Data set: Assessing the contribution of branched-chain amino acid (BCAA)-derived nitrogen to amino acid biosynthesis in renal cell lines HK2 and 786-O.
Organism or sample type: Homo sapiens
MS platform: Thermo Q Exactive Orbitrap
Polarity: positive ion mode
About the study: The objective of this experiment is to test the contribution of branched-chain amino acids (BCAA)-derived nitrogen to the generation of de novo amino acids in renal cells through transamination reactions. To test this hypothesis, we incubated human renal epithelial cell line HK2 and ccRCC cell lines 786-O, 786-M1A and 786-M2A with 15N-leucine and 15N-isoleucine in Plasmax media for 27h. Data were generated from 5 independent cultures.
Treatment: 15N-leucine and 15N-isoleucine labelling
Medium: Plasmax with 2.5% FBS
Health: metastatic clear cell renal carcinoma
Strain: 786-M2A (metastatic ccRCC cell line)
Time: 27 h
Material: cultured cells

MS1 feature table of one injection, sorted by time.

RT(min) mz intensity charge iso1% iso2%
4.18 141.065 1.8e5 - - -
4.18 204.141 1.7e5 - - -
4.18 132.106 1.5e5 - - -
4.18 283.026 1.2e5 - - -
4.18 134.105 1.0e5 - - -
4.18 155.117 9.0e4 - - -
4.18 147.080 8.6e4 - - -
4.18 151.084 8.5e4 - - -
4.21 174.125 9.2e5 1 9 -
4.21 148.060 3.1e5 - - -
4.21 289.255 1.8e5 - - -
4.21 458.100 1.5e5 - - -
4.21 212.105 1.4e5 - - -
4.21 176.065 1.2e5 - - -
4.21 211.068 1.2e5 - - -
4.23 419.312 2.4e5 - - -
4.23 193.094 2.1e5 - - -
4.23 133.093 2.1e5 - - -
4.23 179.048 1.7e5 - - -
4.23 88.112 1.6e5 - - -
4.23 556.439 1.5e5 - - -
4.23 418.314 1.3e5 - - -
4.23 164.080 1.1e5 - - -
4.23 192.023 1.1e5 - - -
4.25 204.109 5.4e5 - - -
4.25 204.138 2.6e5 - - -
4.25 204.087 2.6e5 - - -
4.25 204.040 2.5e5 - - -
4.25 174.991 2.2e5 - - -
4.25 118.050 1.3e5 - - -
4.25 342.201 1.1e5 - - -
4.25 117.067 1.1e5 - - -
4.25 268.153 1.0e5 - - -
4.27 204.114 1.0e6 1 25 -
4.27 204.093 7.4e5 - - -
4.27 145.049 7.2e5 - - -
4.27 116.070 5.7e5 - - -
4.27 204.155 5.2e5 - - -
4.27 131.047 3.9e5 - - -
4.27 204.147 3.6e5 - - -
4.27 204.200 3.2e5 - - -
4.27 85.028 2.4e5 - - -
4.27 184.057 1.9e5 - - -
4.27 400.243 1.8e5 - - -
4.27 251.174 1.7e5 - - -
4.27 118.120 1.6e5 - - -
4.27 209.091 1.2e5 - - -
4.27 139.050 1.1e5 - - -
4.30 100.112 9.9e5 - - -
4.30 118.080 6.6e5 - - -
4.30 85.027 3.0e5 - - -
4.30 206.101 1.0e5 - - -
4.30 206.039 9.7e4 - - -
4.30 144.065 8.7e4 - - -
4.32 97.991 2.0e5 - - -
4.32 128.143 1.5e5 - - -
4.32 338.265 1.3e5 - - -
4.34 205.120 5.8e5 - - -
4.34 204.150 5.7e5 - - -
4.34 204.135 4.9e5 - - -
4.34 144.101 4.0e5 - - -
4.34 204.158 1.9e5 - - -
4.34 239.148 1.8e5 - - -
4.34 177.032 1.0e5 - - -
4.36 98.984 6.5e5 - - -
4.36 106.049 1.2e5 - - -
4.38 111.116 1.1e6 - - -
4.38 118.072 1.0e6 - - -
4.38 118.120 5.5e5 - - -
4.38 118.094 3.7e5 - - -
4.38 204.203 2.6e5 - - -
4.38 328.331 1.9e5 - - -
4.38 204.144 1.8e5 - - -
4.38 614.481 1.6e5 - - -
4.38 204.084 1.0e5 - - -
4.40 127.072 6.8e5 - - -
4.40 138.066 1.5e5 - - -
4.40 85.028 1.3e5 - - -
4.40 220.177 1.2e5 - - -
4.42 118.096 3.5e5 - - -
4.42 150.057 1.9e5 - - -
4.42 109.101 1.2e5 - - -
4.42 117.067 1.1e5 - - -
4.45 119.083 1.0e6 - - -
4.45 118.091 9.0e5 - - -
4.45 118.078 5.1e5 - - -
4.45 176.139 2.2e5 - - -
4.45 134.105 9.1e4 - - -
4.47 139.017 4.6e5 - - -
4.47 257.146 2.7e5 - - -
4.47 225.122 1.1e5 - - -
4.49 235.164 4.7e5 - - -
4.49 458.101 2.4e5 - - -
4.49 80.049 1.4e5 - - -
4.51 140.068 3.0e5 - - -
4.51 460.099 2.0e5 - - -
4.53 139.050 3.6e5 - - -
4.53 288.191 1.6e5 - - -
4.55 291.069 3.7e5 - - -
4.55 212.083 2.0e5 - - -
